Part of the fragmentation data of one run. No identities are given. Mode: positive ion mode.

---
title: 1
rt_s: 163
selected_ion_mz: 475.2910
mz_array: [177.115, 180.980, 190.986, 194.092, 224.098, 232.901, 240.926, 276.209, 277.112, 279.080, 284.936, 298.892, 334.824, 342.185, 398.911, 401.243, 446.421, 453.901, 459.281]
intensity_array: [54, 56, 57, 66, 52, 54, 58, 57, 54, 48, 58, 48, 47, 63, 75, 44, 44, 44, 100]

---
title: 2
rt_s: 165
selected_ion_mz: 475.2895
mz_array: [109.069, 133.989, 135.039, 145.082, 175.061, 178.120, 193.084, 211.069, 223.104, 255.141, 339.034, 348.027, 360.066, 393.217, 397.930, 413.284, 415.300, 417.155, 417.253, 458.873, 472.210, 472.262]
intensity_array: [88, 75, 77, 89, 88, 100, 75, 95, 91, 82, 82, 81, 74, 75, 75, 79, 75, 91, 77, 82, 81, 91]

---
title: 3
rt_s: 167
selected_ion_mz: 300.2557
mz_array: [123.114, 133.098, 139.078, 140.147, 162.974, 163.979, 195.072, 217.087, 223.096, 224.106, 233.068, 235.167, 240.985, 241.090, 247.093, 254.100, 257.243, 258.254, 263.132, 273.198, 286.255, 298.128]
intensity_array: [48, 66, 45, 79, 96, 45, 46, 52, 62, 45, 50, 68, 57, 45, 43, 51, 100, 71, 83, 53, 44, 54]

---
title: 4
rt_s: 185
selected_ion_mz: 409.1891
mz_array: [133.065, 153.088, 201.142, 223.129, 225.936, 241.062, 241.096, 255.185, 266.989, 293.141, 297.154, 301.222, 315.139, 328.165, 329.239, 365.194, 373.201, 391.149, 391.208, 393.253, 402.196, 407.201]
intensity_array: [32, 30, 28, 43, 29, 33, 30, 35, 31, 33, 30, 31, 29, 31, 33, 53, 46, 48, 48, 30, 30, 100]

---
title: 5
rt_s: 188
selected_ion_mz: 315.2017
mz_array: [121.105, 126.099, 136.979, 138.094, 149.131, 173.121, 191.115, 193.123, 198.131, 199.110, 223.134, 230.091, 232.145, 239.124, 249.149, 251.130, 269.108, 269.137, 275.145, 279.222, 313.208, 313.259]
intensity_array: [34, 33, 34, 36, 33, 40, 44, 33, 36, 33, 38, 34, 34, 48, 89, 35, 64, 49, 38, 34, 100, 37]

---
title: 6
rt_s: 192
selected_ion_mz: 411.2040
mz_array: [131.088, 137.063, 159.006, 181.021, 190.945, 193.101, 197.091, 217.119, 223.095, 223.131, 247.136, 272.955, 279.164, 307.188, 337.202, 353.113, 365.199, 383.144, 391.203, 392.087, 409.145, 409.223]
intensity_array: [39, 36, 35, 34, 38, 36, 43, 39, 100, 48, 34, 34, 62, 44, 34, 42, 76, 35, 46, 34, 36, 82]

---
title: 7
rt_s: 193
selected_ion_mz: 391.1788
mz_array: [114.069, 120.085, 149.022, 153.064, 159.116, 173.137, 194.050, 194.127, 204.109, 223.135, 233.077, 291.168, 291.193, 300.191, 320.226, 329.170, 331.197, 345.186, 347.097, 375.211, 389.199, 389.264]
intensity_array: [29, 29, 45, 29, 50, 33, 29, 29, 46, 37, 31, 43, 71, 34, 34, 35, 36, 43, 29, 47, 100, 46]

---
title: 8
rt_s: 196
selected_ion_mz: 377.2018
mz_array: [143.081, 145.102, 156.091, 159.091, 164.114, 181.107, 189.159, 222.105, 248.944, 251.866, 252.188, 259.953, 265.114, 288.176, 301.205, 313.102, 316.151, 333.137, 345.203, 367.215, 375.173, 375.218]
intensity_array: [24, 32, 28, 30, 26, 28, 23, 23, 24, 26, 25, 25, 23, 29, 26, 31, 26, 25, 71, 29, 32, 100]

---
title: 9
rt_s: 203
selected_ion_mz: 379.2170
mz_array: [133.980, 169.103, 179.147, 183.012, 187.162, 189.086, 201.086, 215.109, 235.083, 279.203, 282.086, 282.283, 301.159, 317.213, 319.189, 334.147, 338.873, 346.153, 348.102, 350.769, 376.232, 377.229]
intensity_array: [11, 17, 12, 12, 11, 11, 12, 12, 14, 11, 11, 11, 12, 12, 13, 11, 11, 11, 12, 12, 17, 100]

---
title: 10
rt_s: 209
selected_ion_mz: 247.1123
mz_array: [109.103, 111.014, 121.013, 132.999, 135.120, 146.102, 151.042, 152.068, 155.074, 161.092, 163.042, 171.114, 187.091, 189.036, 189.134, 198.019, 199.093, 200.806, 215.109, 220.955, 245.078, 245.148]
intensity_array: [19, 20, 21, 21, 19, 18, 26, 26, 19, 32, 19, 19, 22, 20, 22, 19, 21, 22, 42, 19, 100, 26]

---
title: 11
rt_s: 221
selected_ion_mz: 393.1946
mz_array: [149.027, 153.091, 205.083, 206.084, 207.098, 224.132, 234.159, 235.098, 249.147, 267.158, 291.157, 292.167, 293.152, 306.135, 309.163, 331.222, 347.179, 348.187, 349.200, 350.201, 373.204, 391.210]
intensity_array: [37, 33, 51, 27, 43, 26, 27, 33, 20, 21, 22, 24, 20, 21, 41, 24, 64, 42, 54, 20, 25, 100]

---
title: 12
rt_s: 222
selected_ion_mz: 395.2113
mz_array: [106.073, 137.060, 147.088, 165.055, 205.083, 215.109, 227.167, 305.173, 309.166, 317.028, 317.169, 324.159, 347.179, 348.186, 349.105, 349.200, 350.199, 358.226, 375.215, 376.216, 377.231, 393.222]
intensity_array: [12, 12, 16, 12, 19, 13, 14, 17, 26, 12, 12, 12, 38, 22, 12, 27, 18, 12, 20, 27, 17, 100]

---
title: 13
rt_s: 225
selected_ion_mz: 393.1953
mz_array: [150.026, 167.029, 167.068, 197.060, 205.082, 208.112, 221.119, 223.129, 234.156, 235.133, 249.151, 265.142, 319.195, 331.217, 345.161, 347.182, 349.199, 350.206, 357.150, 375.212, 377.224, 391.210]
intensity_array: [33, 30, 27, 28, 55, 26, 44, 38, 26, 40, 52, 30, 30, 30, 28, 73, 91, 38, 27, 68, 27, 100]

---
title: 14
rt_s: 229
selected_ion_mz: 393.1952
mz_array: [149.025, 150.031, 167.032, 205.084, 234.155, 249.148, 297.031, 305.142, 305.175, 323.916, 331.157, 333.155, 347.183, 349.193, 353.939, 359.218, 375.217, 376.215, 377.235, 391.159, 391.212, 391.277]
intensity_array: [32, 21, 24, 37, 21, 24, 20, 21, 29, 21, 20, 20, 100, 22, 21, 29, 37, 32, 22, 22, 62, 24]

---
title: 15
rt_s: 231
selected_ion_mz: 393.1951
mz_array: [149.025, 149.062, 161.060, 161.132, 217.127, 223.124, 237.155, 249.146, 255.030, 279.089, 289.138, 291.157, 309.178, 311.187, 345.169, 347.183, 349.231, 375.217, 376.220, 390.221, 391.156, 391.207]
intensity_array: [26, 20, 23, 23, 21, 24, 21, 39, 27, 22, 32, 23, 22, 21, 32, 56, 21, 24, 27, 26, 24, 100]

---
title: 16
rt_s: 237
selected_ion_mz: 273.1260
mz_array: [110.104, 137.093, 139.040, 149.129, 157.105, 187.120, 194.075, 194.127, 197.133, 199.110, 199.143, 202.080, 204.115, 209.157, 211.147, 214.139, 215.182, 239.166, 255.188, 256.184, 270.973, 271.171]
intensity_array: [81, 68, 68, 64, 84, 67, 70, 74, 65, 77, 100, 72, 71, 71, 67, 80, 87, 68, 68, 90, 62, 68]

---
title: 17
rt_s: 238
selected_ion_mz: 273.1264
mz_array: [46.016, 71.036, 97.992, 137.099, 141.063, 158.962, 163.110, 171.114, 175.108, 176.966, 180.090, 191.143, 199.108, 208.171, 213.160, 215.109, 219.113, 227.137, 255.174, 271.080, 271.144, 271.244]
intensity_array: [36, 42, 45, 36, 40, 36, 38, 39, 77, 39, 43, 39, 53, 43, 39, 40, 40, 37, 55, 67, 100, 41]

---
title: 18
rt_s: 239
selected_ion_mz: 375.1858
mz_array: [105.071, 132.007, 133.097, 141.067, 155.083, 173.134, 175.153, 181.103, 221.153, 227.149, 278.040, 295.170, 296.177, 297.936, 301.173, 307.012, 313.104, 341.222, 343.188, 358.208, 359.220, 373.195]
intensity_array: [47, 36, 30, 35, 34, 28, 32, 37, 30, 35, 31, 31, 33, 30, 38, 30, 29, 38, 40, 45, 39, 100]

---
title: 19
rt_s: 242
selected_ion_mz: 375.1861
mz_array: [107.047, 127.082, 135.083, 145.111, 159.126, 165.096, 185.015, 206.090, 233.152, 255.147, 273.152, 273.175, 285.218, 289.170, 290.820, 302.238, 313.200, 329.233, 337.154, 357.210, 359.217, 373.201]
intensity_array: [71, 67, 77, 69, 73, 86, 83, 74, 96, 67, 89, 77, 70, 67, 89, 100, 87, 89, 74, 76, 69, 79]

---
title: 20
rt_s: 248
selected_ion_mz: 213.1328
mz_array: [84.962, 95.083, 107.096, 111.043, 125.059, 127.077, 135.079, 135.117, 136.121, 138.071, 140.079, 145.102, 153.131, 163.113, 163.994, 164.118, 170.181, 181.123, 182.125, 185.026, 195.139, 199.088]
intensity_array: [7, 7, 8, 33, 19, 12, 16, 24, 10, 8, 7, 14, 8, 33, 7, 7, 9, 100, 11, 7, 26, 7]

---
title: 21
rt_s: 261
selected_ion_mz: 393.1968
mz_array: [134.040, 147.040, 149.021, 175.155, 206.047, 223.131, 232.142, 233.162, 251.119, 289.176, 291.156, 292.160, 317.172, 318.180, 319.181, 331.223, 335.182, 347.182, 353.164, 357.204, 375.220, 391.211]
intensity_array: [8, 10, 13, 10, 9, 100, 12, 12, 15, 22, 63, 19, 51, 57, 15, 15, 9, 42, 10, 13, 10, 18]

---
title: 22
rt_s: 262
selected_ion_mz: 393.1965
mz_array: [135.076, 147.042, 199.078, 211.101, 223.131, 224.138, 233.112, 237.121, 237.145, 251.123, 251.157, 289.179, 291.158, 292.162, 317.175, 318.180, 319.183, 331.204, 347.178, 375.214, 376.216, 391.208]
intensity_array: [9, 15, 8, 9, 54, 8, 10, 9, 9, 20, 8, 21, 100, 20, 30, 49, 14, 9, 36, 23, 11, 13]

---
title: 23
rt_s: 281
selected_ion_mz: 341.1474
mz_array: [109.073, 146.073, 149.031, 149.092, 151.118, 153.115, 163.151, 171.194, 181.122, 197.110, 214.130, 240.229, 261.092, 275.214, 279.222, 292.205, 292.913, 293.207, 300.090, 303.214, 305.150, 339.253]
intensity_array: [52, 64, 64, 72, 67, 54, 50, 51, 57, 50, 52, 52, 55, 65, 59, 50, 71, 100, 58, 50, 72, 52]

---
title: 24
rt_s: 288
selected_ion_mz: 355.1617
mz_array: [109.062, 133.102, 158.966, 159.080, 163.077, 171.120, 177.127, 193.125, 223.132, 261.185, 268.144, 271.170, 289.179, 290.182, 295.183, 307.189, 317.210, 320.231, 335.220, 353.196, 353.231, 353.261]
intensity_array: [14, 25, 18, 16, 15, 17, 27, 22, 16, 21, 16, 20, 100, 34, 30, 20, 27, 15, 42, 16, 27, 16]

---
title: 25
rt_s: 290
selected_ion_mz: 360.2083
mz_array: [105.073, 109.065, 119.093, 134.826, 143.047, 185.132, 190.068, 195.124, 198.139, 199.101, 229.078, 230.870, 236.922, 279.177, 283.222, 285.154, 287.119, 302.137, 328.201, 357.198, 358.267, 358.365]
intensity_array: [69, 77, 62, 65, 62, 61, 62, 70, 57, 59, 64, 66, 62, 64, 69, 78, 61, 68, 88, 100, 65, 68]

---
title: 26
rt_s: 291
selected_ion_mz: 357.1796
mz_array: [109.069, 117.062, 126.039, 139.066, 140.048, 142.083, 149.094, 157.094, 166.067, 169.103, 173.134, 177.094, 197.091, 202.963, 217.943, 262.051, 268.141, 276.896, 288.916, 289.142, 307.186, 328.204]
intensity_array: [70, 50, 85, 65, 50, 54, 61, 45, 100, 53, 48, 58, 45, 48, 52, 51, 47, 49, 95, 48, 48, 59]

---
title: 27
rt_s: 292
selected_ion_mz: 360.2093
mz_array: [83.074, 105.069, 107.092, 114.035, 115.056, 117.071, 132.091, 137.060, 140.059, 152.056, 156.108, 158.957, 179.086, 180.079, 247.156, 262.115, 290.155, 303.231, 328.205, 329.206, 329.233, 358.162]
intensity_array: [62, 85, 56, 62, 57, 57, 63, 95, 60, 60, 57, 59, 95, 60, 62, 69, 69, 63, 100, 95, 60, 82]

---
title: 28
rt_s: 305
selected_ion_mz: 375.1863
mz_array: [90.977, 147.119, 149.092, 181.079, 183.001, 207.077, 235.129, 271.170, 276.933, 281.244, 287.160, 296.931, 297.188, 299.925, 301.176, 314.952, 329.180, 346.233, 353.187, 355.179, 360.221, 373.200]
intensity_array: [69, 56, 62, 55, 62, 64, 82, 100, 60, 53, 62, 63, 57, 54, 62, 55, 56, 72, 97, 60, 56, 91]

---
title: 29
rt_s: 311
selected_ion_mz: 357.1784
mz_array: [143.086, 152.884, 154.093, 156.136, 162.048, 173.158, 174.086, 179.104, 201.153, 209.111, 210.143, 275.167, 277.178, 279.158, 280.011, 297.178, 309.205, 314.215, 318.063, 323.168, 324.217, 338.291]
intensity_array: [63, 59, 71, 71, 66, 76, 78, 62, 74, 72, 69, 100, 65, 62, 85, 59, 59, 96, 66, 68, 65, 88]

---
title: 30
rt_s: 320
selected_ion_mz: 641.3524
mz_array: [110.035, 159.083, 289.178, 290.177, 291.172, 299.165, 301.173, 302.192, 305.147, 329.174, 330.172, 342.228, 353.160, 358.212, 363.251, 373.195, 374.183, 375.216, 376.215, 377.080, 383.213, 559.246]
intensity_array: [8, 9, 87, 26, 8, 8, 9, 9, 9, 64, 9, 10, 10, 9, 9, 20, 10, 100, 49, 10, 10, 8]

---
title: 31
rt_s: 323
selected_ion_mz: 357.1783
mz_array: [122.028, 141.988, 150.087, 157.099, 159.081, 166.087, 169.103, 184.947, 191.087, 196.126, 208.019, 231.099, 235.122, 263.938, 277.957, 280.174, 288.922, 289.179, 290.180, 313.879, 329.168, 355.192]
intensity_array: [45, 42, 43, 44, 47, 50, 41, 48, 41, 40, 52, 68, 50, 49, 45, 54, 68, 100, 41, 48, 62, 63]

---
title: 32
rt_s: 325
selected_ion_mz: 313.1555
mz_array: [109.065, 141.122, 144.099, 161.102, 164.152, 165.170, 167.142, 172.136, 183.066, 229.075, 233.228, 236.072, 239.123, 250.163, 265.181, 265.246, 267.229, 268.926, 271.176, 283.253, 293.173, 311.180]
intensity_array: [67, 89, 72, 98, 67, 74, 72, 74, 72, 69, 74, 100, 82, 84, 80, 74, 67, 70, 74, 72, 80, 93]

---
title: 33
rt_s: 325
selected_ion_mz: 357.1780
mz_array: [151.115, 159.078, 191.142, 220.151, 221.136, 225.010, 231.094, 233.116, 248.944, 293.118, 293.199, 296.852, 307.912, 313.209, 339.191, 349.919, 355.175, 355.205, 355.254]
intensity_array: [54, 54, 57, 59, 66, 57, 56, 67, 61, 59, 63, 84, 53, 34, 51, 69, 60, 69, 100]

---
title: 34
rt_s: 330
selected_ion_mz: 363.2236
mz_array: [117.071, 125.098, 145.101, 153.068, 158.959, 173.131, 177.165, 192.120, 205.120, 222.136, 226.957, 241.080, 270.184, 275.930, 283.201, 303.239, 305.240, 315.230, 321.147, 341.154, 361.120, 361.235]
intensity_array: [17, 18, 19, 13, 12, 12, 12, 14, 12, 13, 12, 13, 12, 14, 15, 13, 12, 14, 12, 14, 13, 100]

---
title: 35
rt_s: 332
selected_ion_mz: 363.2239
mz_array: [115.076, 119.084, 133.099, 135.090, 147.119, 148.990, 149.133, 152.078, 153.088, 174.099, 177.088, 195.010, 204.024, 211.165, 223.113, 281.197, 303.141, 307.218, 329.255, 345.247, 361.116, 361.235]
intensity_array: [13, 13, 13, 14, 13, 17, 13, 15, 21, 14, 13, 13, 15, 13, 16, 14, 21, 14, 14, 16, 13, 100]

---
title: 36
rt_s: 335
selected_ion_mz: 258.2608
mz_array: [103.078, 121.104, 122.101, 125.967, 135.007, 148.066, 151.091, 156.999, 185.112, 185.987, 197.191, 199.998, 204.098, 230.130, 231.037, 238.130, 239.107, 241.003, 246.176, 250.912, 256.269, 256.297]
intensity_array: [28, 42, 30, 22, 29, 29, 24, 31, 22, 22, 29, 26, 34, 35, 29, 30, 32, 23, 24, 29, 36, 100]

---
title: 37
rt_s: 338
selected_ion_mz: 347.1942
mz_array: [119.051, 131.046, 143.093, 143.998, 149.138, 177.096, 191.074, 194.130, 198.131, 199.154, 219.140, 245.160, 258.050, 259.170, 276.162, 305.094, 305.779, 315.191, 319.032, 345.161, 345.198, 345.243]
intensity_array: [44, 40, 35, 37, 42, 40, 39, 37, 35, 42, 39, 35, 36, 37, 39, 35, 42, 36, 36, 43, 66, 100]

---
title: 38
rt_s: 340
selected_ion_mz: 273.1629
mz_array: [109.063, 123.108, 133.099, 147.116, 154.095, 158.960, 176.146, 187.106, 191.065, 191.087, 191.146, 209.955, 215.135, 230.939, 233.128, 248.121, 251.953, 271.076, 271.126, 271.170, 271.195, 271.235]
intensity_array: [57, 69, 73, 66, 66, 65, 58, 55, 83, 68, 58, 70, 61, 73, 56, 53, 71, 60, 65, 55, 62, 100]

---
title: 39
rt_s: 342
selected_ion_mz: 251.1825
mz_array: [107.089, 109.101, 119.085, 121.068, 123.118, 127.077, 135.118, 153.084, 155.112, 159.115, 175.146, 184.074, 189.166, 191.178, 192.183, 215.178, 219.119, 229.117, 233.190, 234.193, 249.106, 249.187]
intensity_array: [10, 17, 8, 10, 14, 9, 18, 9, 10, 10, 9, 8, 15, 100, 15, 23, 7, 7, 55, 16, 10, 13]

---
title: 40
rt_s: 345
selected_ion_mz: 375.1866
mz_array: [101.001, 133.028, 159.115, 173.058, 187.072, 189.089, 194.127, 201.142, 235.129, 249.144, 263.156, 267.128, 291.159, 297.183, 298.183, 301.174, 329.170, 330.174, 331.187, 357.187, 359.217, 373.202]
intensity_array: [21, 21, 20, 40, 45, 36, 31, 21, 30, 36, 27, 20, 90, 39, 23, 21, 100, 42, 62, 23, 28, 29]

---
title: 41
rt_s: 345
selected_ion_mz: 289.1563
mz_array: [111.077, 117.073, 140.106, 149.038, 149.138, 155.031, 160.131, 161.093, 165.060, 171.119, 177.165, 183.058, 189.124, 216.041, 217.183, 251.201, 266.998, 271.270, 273.189, 273.224, 287.264, 287.314]
intensity_array: [66, 76, 64, 62, 62, 63, 64, 100, 64, 59, 86, 59, 63, 79, 72, 66, 62, 75, 68, 87, 62, 67]

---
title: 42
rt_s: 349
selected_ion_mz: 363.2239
mz_array: [125.058, 131.092, 137.074, 141.089, 143.083, 144.106, 147.113, 155.101, 181.106, 207.136, 223.131, 230.166, 259.170, 268.000, 277.184, 297.885, 299.204, 318.836, 343.222, 360.232, 361.179, 361.234]
intensity_array: [15, 7, 10, 7, 8, 10, 9, 7, 7, 7, 8, 8, 7, 7, 9, 7, 9, 8, 7, 9, 7, 100]

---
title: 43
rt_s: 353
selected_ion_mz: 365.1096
mz_array: [99.082, 111.117, 124.121, 134.106, 140.114, 157.099, 158.965, 182.966, 185.101, 219.145, 226.949, 233.079, 285.184, 286.303, 289.222, 303.189, 329.240, 345.304, 346.207, 362.237, 362.698, 363.248]
intensity_array: [49, 42, 45, 53, 52, 53, 60, 55, 47, 46, 41, 41, 56, 48, 41, 41, 41, 53, 46, 100, 41, 91]

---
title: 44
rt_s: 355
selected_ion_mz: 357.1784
mz_array: [89.883, 123.114, 134.074, 141.072, 159.150, 163.080, 229.988, 235.189, 247.157, 249.157, 267.186, 271.131, 275.203, 281.171, 292.007, 299.156, 302.957, 310.227, 315.157, 321.235, 341.058, 342.212]
intensity_array: [88, 66, 73, 91, 70, 68, 65, 65, 61, 100, 88, 66, 61, 71, 84, 65, 83, 61, 94, 82, 75, 92]

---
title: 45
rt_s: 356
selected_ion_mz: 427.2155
mz_array: [133.088, 160.118, 193.078, 226.951, 229.123, 231.142, 243.210, 260.141, 277.118, 285.093, 288.929, 295.154, 324.355, 356.349, 356.912, 361.256, 367.225, 368.226, 369.230, 369.259, 383.217, 425.247]
intensity_array: [8, 11, 10, 13, 11, 9, 9, 21, 8, 12, 15, 8, 10, 9, 8, 12, 100, 28, 11, 9, 9, 20]

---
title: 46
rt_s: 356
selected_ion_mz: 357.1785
mz_array: [108.088, 133.101, 146.109, 161.132, 161.941, 185.117, 186.063, 186.924, 199.126, 199.820, 220.933, 246.082, 249.182, 275.202, 302.313, 303.234, 316.928, 323.242, 329.250, 340.298, 343.207, 355.190]
intensity_array: [57, 60, 74, 91, 66, 59, 78, 65, 66, 62, 74, 56, 66, 100, 78, 60, 57, 57, 63, 69, 54, 60]

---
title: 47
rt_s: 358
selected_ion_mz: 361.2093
mz_array: [115.041, 119.086, 125.020, 129.989, 131.007, 143.073, 151.078, 154.074, 155.083, 176.118, 176.142, 189.956, 191.148, 224.926, 232.129, 255.194, 270.102, 277.207, 278.116, 322.971, 359.167, 359.220]
intensity_array: [11, 12, 10, 12, 12, 11, 10, 9, 11, 10, 9, 10, 11, 10, 10, 12, 11, 12, 11, 11, 10, 100]

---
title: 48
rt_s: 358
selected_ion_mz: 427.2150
mz_array: [95.052, 143.084, 144.089, 147.123, 159.125, 176.895, 196.131, 231.142, 267.213, 307.204, 307.333, 313.185, 319.231, 360.859, 361.229, 367.224, 368.226, 369.234, 381.198, 405.169, 424.230, 425.229]
intensity_array: [7, 6, 6, 6, 7, 6, 6, 6, 12, 18, 6, 6, 7, 6, 6, 100, 17, 13, 7, 7, 7, 11]

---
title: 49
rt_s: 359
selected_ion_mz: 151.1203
mz_array: [95.073, 103.056, 110.021, 120.079, 132.007, 134.097, 135.104, 136.112, 136.927]
intensity_array: [11, 10, 11, 10, 12, 34, 100, 32, 9]

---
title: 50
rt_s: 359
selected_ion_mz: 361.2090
mz_array: [77.004, 129.090, 158.026, 162.973, 185.098, 226.959, 234.140, 234.923, 255.118, 261.162, 262.109, 273.138, 281.163, 286.307, 300.731, 318.222, 319.099, 321.150, 345.251, 352.813, 359.149, 359.219]
intensity_array: [17, 28, 19, 17, 17, 21, 20, 19, 17, 21, 21, 17, 16, 23, 19, 17, 18, 17, 18, 18, 20, 100]

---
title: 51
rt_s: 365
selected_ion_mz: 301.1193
mz_array: [109.098, 119.086, 129.093, 131.083, 135.078, 149.126, 161.135, 178.069, 186.995, 191.107, 205.137, 245.076, 248.175, 258.280, 260.138, 262.190, 262.928, 276.275, 283.209, 298.225, 299.159, 299.221]
intensity_array: [51, 52, 64, 58, 57, 58, 64, 54, 50, 48, 51, 100, 58, 46, 52, 57, 51, 57, 81, 56, 57, 60]

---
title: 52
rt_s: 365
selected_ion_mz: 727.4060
mz_array: [262.950, 301.135, 335.120, 336.121, 347.019, 359.217, 371.247, 401.223, 413.265, 415.226, 417.196, 418.265, 419.196, 427.236, 446.262, 457.264, 466.315, 495.172, 506.284, 541.891, 683.413, 696.231]
intensity_array: [43, 45, 100, 53, 47, 61, 52, 42, 47, 51, 45, 40, 56, 44, 40, 40, 39, 43, 40, 51, 44, 54]

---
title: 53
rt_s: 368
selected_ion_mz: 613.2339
mz_array: [171.101, 283.815, 293.083, 297.223, 301.140, 333.201, 335.125, 336.129, 611.337]
intensity_array: [5, 4, 4, 4, 22, 6, 100, 17, 5]

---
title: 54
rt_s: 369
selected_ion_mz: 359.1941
mz_array: [154.059, 158.016, 158.967, 161.097, 196.151, 212.120, 223.119, 237.143, 244.145, 273.935, 275.197, 279.016, 280.887, 293.219, 297.246, 301.139, 313.220, 329.146, 341.220, 343.219, 357.147, 357.196]
intensity_array: [21, 17, 19, 20, 18, 19, 17, 17, 20, 17, 16, 22, 17, 17, 20, 100, 20, 19, 19, 28, 26, 25]

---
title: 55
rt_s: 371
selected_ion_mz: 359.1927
mz_array: [139.118, 147.070, 149.133, 150.087, 163.118, 164.085, 200.110, 205.083, 206.121, 216.155, 223.137, 229.168, 288.923, 293.216, 301.141, 302.142, 303.152, 303.227, 313.212, 319.672, 336.091, 357.205]
intensity_array: [9, 7, 7, 7, 8, 11, 9, 8, 8, 8, 10, 7, 8, 8, 100, 17, 9, 9, 13, 8, 7, 15]

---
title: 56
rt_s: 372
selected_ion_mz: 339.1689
mz_array: [109.069, 133.067, 135.083, 147.117, 149.087, 158.081, 158.201, 171.116, 194.127, 206.099, 223.128, 230.904, 236.987, 239.092, 253.174, 263.157, 274.271, 275.204, 279.049, 292.202, 301.141, 337.246]
intensity_array: [20, 15, 15, 19, 16, 19, 16, 16, 15, 13, 17, 17, 20, 15, 16, 15, 14, 20, 18, 18, 100, 16]

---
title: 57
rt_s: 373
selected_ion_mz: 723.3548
mz_array: [297.181, 301.142, 302.141, 303.195, 307.205, 309.216, 310.216, 311.166, 315.194, 325.217, 327.191, 353.211, 367.226, 368.229, 369.234, 385.233, 387.233, 427.245, 428.254, 443.236, 445.257, 446.258]
intensity_array: [12, 55, 11, 11, 14, 23, 11, 11, 13, 11, 14, 11, 43, 14, 28, 40, 11, 16, 24, 10, 100, 36]

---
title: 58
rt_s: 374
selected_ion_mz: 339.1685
mz_array: [97.100, 107.084, 129.068, 132.985, 149.131, 157.099, 159.088, 159.123, 186.139, 207.102, 235.129, 236.145, 239.126, 240.133, 249.107, 249.146, 250.755, 273.187, 301.143, 306.169, 319.230, 337.238]
intensity_array: [18, 16, 19, 18, 16, 16, 24, 21, 18, 19, 42, 22, 17, 19, 18, 17, 20, 22, 100, 18, 38, 52]

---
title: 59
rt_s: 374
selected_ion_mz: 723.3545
mz_array: [145.104, 225.156, 296.177, 301.104, 301.141, 302.143, 303.193, 309.221, 325.212, 326.182, 367.222, 368.228, 369.235, 370.241, 385.236, 386.238, 413.279, 417.265, 428.253, 429.251, 445.256, 446.261]
intensity_array: [9, 8, 9, 8, 21, 11, 21, 11, 15, 14, 36, 16, 11, 14, 19, 9, 10, 8, 20, 10, 100, 33]

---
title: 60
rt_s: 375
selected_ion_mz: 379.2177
mz_array: [118.100, 139.111, 178.098, 188.161, 189.123, 191.105, 192.118, 221.156, 223.146, 235.132, 249.145, 263.163, 291.165, 292.152, 301.142, 301.186, 302.145, 303.208, 319.225, 339.286, 377.223, 377.263]
intensity_array: [9, 10, 9, 8, 9, 21, 8, 8, 9, 8, 9, 19, 20, 11, 100, 11, 15, 15, 13, 9, 27, 12]

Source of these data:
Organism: Cyanobacteria
Instrument: maXis
Study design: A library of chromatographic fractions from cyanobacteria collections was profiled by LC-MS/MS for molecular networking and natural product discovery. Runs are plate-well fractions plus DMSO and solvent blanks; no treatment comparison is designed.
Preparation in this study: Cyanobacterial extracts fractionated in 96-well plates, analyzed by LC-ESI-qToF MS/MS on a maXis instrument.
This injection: method: LC-ESI-qToF MS/MS, maXis
Data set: Cyanobacteria
MassIVE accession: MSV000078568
